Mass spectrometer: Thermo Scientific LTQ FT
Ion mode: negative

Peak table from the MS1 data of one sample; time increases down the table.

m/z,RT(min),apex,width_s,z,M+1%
1041.644,2.27,2.7e3,259,-,-
1321.656,2.27,2.0e3,201,1,88
530.899,2.31,2.3e3,233,-,-
866.304,2.31,1.9e3,238,-,-
416.090,2.48,1.5e4,253,1,20
288.947,2.48,1.2e4,253,-,-
660.400,2.53,1.6e4,256,-,-
444.091,2.53,2.9e3,223,-,-
943.317,2.57,7.9e3,247,-,-
406.061,2.57,2.1e3,250,-,-
418.905,2.57,2.0e3,228,-,-
384.079,2.71,2.5e3,236,-,-
833.361,2.79,4.1e3,233,-,-
462.911,2.87,8.2e3,233,-,-
354.937,2.87,6.3e3,255,-,-
348.920,2.87,6.0e3,259,-,-
460.914,2.87,6.0e3,233,-,-
442.926,2.87,3.8e3,223,-,-
528.902,2.87,1.9e3,236,-,-
877.335,2.97,5.0e3,252,-,-
350.917,2.97,3.8e3,256,-,-
698.217,2.97,1.9e3,241,-,-
865.300,3.01,4.3e3,255,-,-
944.320,3.01,3.1e3,248,-,-
484.078,3.27,4.2e3,238,-,-
571.073,3.27,1.8e3,220,-,-
464.908,3.62,3.7e3,231,1,23
1214.683,3.71,3.1e3,233,-,-
174.956,3.71,1.9e3,193,-,-
1137.663,3.71,1.8e3,236,-,-
1049.294,3.76,3.9e3,223,-,-
276.921,3.76,2.4e3,259,-,-
290.944,3.76,1.9e3,250,-,-
876.332,3.80,1.6e4,255,-,-
727.384,3.80,7.2e3,253,1,40
266.965,3.84,8.3e3,231,-,-
1213.679,3.84,4.3e3,233,-,-
180.973,3.84,2.1e3,260,-,-
264.968,3.88,1.2e4,234,-,-
416.908,3.92,3.0e3,238,-,-
